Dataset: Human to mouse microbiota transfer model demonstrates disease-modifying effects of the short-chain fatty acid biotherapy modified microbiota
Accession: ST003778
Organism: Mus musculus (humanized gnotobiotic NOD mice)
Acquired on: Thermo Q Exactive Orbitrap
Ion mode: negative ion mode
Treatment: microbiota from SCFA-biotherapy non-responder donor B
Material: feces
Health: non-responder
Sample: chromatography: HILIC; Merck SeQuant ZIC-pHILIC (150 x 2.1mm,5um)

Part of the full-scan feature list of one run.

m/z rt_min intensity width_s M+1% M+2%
279.0992 5.50 3.4e5 30 - -
259.1299 5.51 7.5e5 40 - -
217.1079 5.51 5.0e5 55 - -
322.1423 5.51 4.4e5 25 - -
223.1084 5.51 3.1e5 55 - -
371.0972 5.51 2.8e5 5 - -
301.0924 5.51 2.4e5 44 - -
287.1496 5.53 1.8e6 49 - -
186.0770 5.53 1.1e6 35 - -
256.1184 5.53 1.1e6 46 - -
329.1825 5.53 4.9e5 50 - -
133.0582 5.53 3.8e5 25 - -
293.1148 5.53 3.1e5 12 - -
211.0974 5.53 2.6e5 6 - -
166.0542 5.54 1.2e6 120 - -
103.0399 5.54 8.5e5 61 - -
181.0504 5.54 4.0e5 67 - -
232.0283 5.54 2.5e5 4 - -
192.0665 5.56 4.1e5 45 - -
275.0778 5.56 2.7e5 35 - -
311.1049 5.57 2.9e5 6 - -
300.1083 5.57 2.5e5 43 - -
308.0766 5.59 3.0e5 37 - -
191.0569 5.60 3.5e5 27 - -
211.0810 5.60 2.7e5 9 - -
459.3756 5.60 2.5e5 26 - -
283.1557 5.62 2.9e5 10 - -
276.0876 5.62 2.6e5 38 - -
257.1141 5.62 2.6e5 8 - -
165.0555 5.63 2.2e6 64 - -
267.1234 5.63 1.4e6 45 20 -
380.0996 5.63 3.7e5 42 - -
367.2120 5.63 2.5e5 35 - -
324.0803 5.65 7.5e5 47 - -
307.0718 5.65 7.3e5 25 - -
143.0713 5.65 6.0e5 43 - -
96.9696 5.65 3.7e5 50 - -
335.1256 5.65 3.0e5 15 - -
340.1036 5.65 2.7e5 38 - -
257.1391 5.65 2.7e5 18 - -
224.0562 5.65 2.5e5 22 - -
235.1085 5.66 7.0e5 55 - -
164.0352 5.66 3.7e5 45 - -
255.0178 5.66 3.1e5 45 - -
390.1686 5.66 2.4e5 5 - -
170.0822 5.66 2.4e5 8 - -
207.1028 5.68 3.9e5 39 - -
159.1026 5.68 2.6e5 21 - -
248.0577 5.68 2.5e5 30 - -
232.1382 5.68 2.5e5 45 - -
434.1452 5.68 2.4e5 11 - -
392.1350 5.69 2.3e5 8 - -
215.1036 5.71 3.5e5 47 - -
223.1338 5.71 2.4e5 13 - -
247.1195 5.72 5.5e5 32 - -
258.0982 5.72 4.2e5 50 - -
340.1394 5.72 2.4e5 37 - -
288.1555 5.74 7.2e5 60 - -
298.0693 5.74 6.2e5 43 - -
202.1279 5.74 3.9e5 50 - -
250.1080 5.74 2.9e5 28 - -
238.0439 5.74 2.4e5 26 - -
190.0542 5.75 2.2e6 45 - -
286.0929 5.75 4.2e5 54 - -
222.0887 5.75 3.2e5 44 - -
597.1448 5.80 4.9e5 63 - -
141.0556 5.81 2.6e5 32 - -
215.0484 5.83 1.3e6 45 - -
318.1668 5.83 4.0e5 59 - -
138.0195 5.83 2.5e5 32 - -
279.1352 5.86 3.5e5 49 - -
243.1239 5.90 5.6e5 43 - -
259.0826 5.90 4.4e5 53 - -
343.1026 5.95 7.7e5 61 - -
121.0582 5.98 2.4e5 33 - -
310.0924 6.00 8.3e5 86 - -
270.0489 6.03 7.2e5 84 - -
116.0504 6.04 3.8e5 30 - -
315.1669 6.04 3.6e5 62 - -
144.0453 6.06 5.2e5 45 - -
137.0606 6.06 2.7e5 50 - -
267.0297 6.07 7.0e5 58 - -
258.1439 6.07 4.6e5 70 - -
281.1272 6.07 4.0e5 44 38 -
305.0435 6.09 2.8e5 61 - -
188.0927 6.09 2.7e5 62 - -
307.0832 6.09 2.5e5 15 - -
100.9855 6.10 2.3e6 125 - -
255.0559 6.15 6.0e5 60 - -
94.9804 6.21 1.4e6 5 - -
106.0409 6.21 7.3e5 6 - -
242.0665 6.21 2.6e5 80 - -
253.0227 6.22 2.3e5 14 - -
101.0242 6.24 2.6e5 78 - -
144.9753 6.28 1.1e6 124 - -
94.9804 6.37 1.5e6 22 - -
87.0450 6.39 9.3e5 23 - -
122.9674 6.41 4.5e5 92 - -
106.0409 6.51 6.4e5 7 - -
87.0449 6.59 8.6e5 15 - -
229.1552 6.59 5.3e5 13 - -
248.0926 6.60 2.7e5 12 - -
566.2861 6.60 2.5e5 26 - -
565.2829 6.67 7.8e5 28 - -
256.0646 6.68 8.2e5 10 - -
297.1455 6.71 2.7e5 13 - -
131.0712 6.74 9.4e5 27 - -
353.0497 6.74 4.2e5 34 - -
94.9804 6.76 1.4e6 10 - -
166.9572 6.77 3.6e5 90 - -
482.2520 6.77 3.4e5 27 - -
108.9961 6.94 4.5e5 82 - -
94.9804 6.99 1.4e6 14 - -
188.9391 7.00 4.7e5 69 - -
184.9677 7.03 4.1e5 78 - -
431.1190 7.17 2.7e5 93 - -
106.0409 7.19 2.6e6 5 - -
132.0565 7.19 5.5e5 7 - -
322.1157 7.19 3.2e5 33 - -
120.0566 7.19 3.0e5 7 - -
87.0450 7.25 1.1e6 39 - -
304.6184 7.25 2.8e5 23 - -
94.9804 7.26 1.4e6 17 - -
268.1408 7.26 2.9e5 12 - -
135.9708 7.28 1.3e6 59 - -
163.0620 7.28 2.7e5 10 - -
97.0405 7.28 2.5e5 11 - -
87.0449 7.37 1.1e6 5 - -
261.1273 7.37 3.0e5 16 - -
107.0361 7.42 9.5e5 5 - -
531.2988 7.42 8.8e5 26 - -
109.0405 7.42 8.6e5 5 - -
132.0565 7.42 6.0e5 5 - -
123.0562 7.42 5.3e5 11 - -
145.0511 7.42 4.9e5 13 - -
133.0517 7.42 3.9e5 6 - -
251.1035 7.43 2.4e5 19 - -
485.3263 7.45 1.2e6 31 31 -
316.1661 7.45 3.6e5 14 - -
227.2014 7.46 1.5e6 50 - -
349.0021 7.46 5.3e5 21 - -
157.1232 7.46 4.1e5 62 - -
150.9891 7.46 3.0e5 49 - -
289.1117 7.46 2.4e5 5 - -
283.2642 7.48 1.4e6 72 20 -
143.1076 7.48 7.8e5 33 - -
199.1701 7.48 5.2e5 37 - -
172.1058 7.48 2.7e5 6 - -
129.0919 7.49 4.5e5 9 - -
277.1560 7.49 4.2e5 9 - -
239.1399 7.49 3.8e5 10 - -
515.1214 7.49 3.7e5 17 - -
491.2597 7.49 3.5e5 4 - -
292.1450 7.49 3.1e5 8 - -
442.2815 7.49 2.8e5 5 - -
161.0820 7.49 2.6e5 17 - -
94.9805 7.51 1.7e6 20 - -
203.1287 7.51 4.7e5 9 - -
515.3286 7.51 4.3e5 21 - -
591.3176 7.51 4.2e5 19 - -
294.1479 7.51 4.1e5 4 - -
499.3060 7.52 2.1e6 18 - -
316.1353 7.52 1.4e6 12 - -
116.9344 7.52 1.3e6 13 - -
298.6351 7.52 1.2e6 5 - -
330.2031 7.52 1.0e6 8 - -
622.2687 7.52 7.2e5 7 - -
284.6476 7.52 6.9e5 15 - -
301.1433 7.52 5.5e5 7 - -
455.1014 7.52 5.4e5 10 - -
911.4957 7.52 3.9e5 9 - -
221.1545 7.52 3.7e5 45 - -
235.6188 7.54 1.8e6 5 - -
273.1705 7.54 1.5e6 5 - -
611.2554 7.54 1.4e6 6 50 -
515.2982 7.54 1.2e6 4 - -
186.0627 7.54 1.2e6 5 - -
195.0855 7.54 1.0e6 6 - -
276.1379 7.54 9.5e5 6 - -
327.1354 7.54 8.7e5 4 - -
403.2005 7.54 8.6e5 5 - -
378.2001 7.54 8.2e5 5 - -
225.1131 7.54 8.1e5 5 - -
371.2291 7.54 8.0e5 5 - -
410.2883 7.54 7.9e5 5 - -
471.2411 7.54 7.8e5 5 - -
115.0763 7.54 7.8e5 15 - -
409.1897 7.54 7.3e5 4 - -
409.0222 7.54 7.3e5 5 - -
259.1623 7.54 7.2e5 6 - -
942.5122 7.54 6.4e5 6 - -
411.2379 7.54 6.2e5 5 - -
363.0717 7.54 5.6e5 5 - -
204.0077 7.54 5.6e5 5 - -
170.9756 7.54 5.4e5 8 - -
324.1557 7.54 4.2e5 6 - -
391.1765 7.54 4.0e5 6 - -
431.2511 7.54 3.7e5 5 - -
255.0179 7.55 1.9e6 10 - -
487.3055 7.55 1.3e6 12 - -
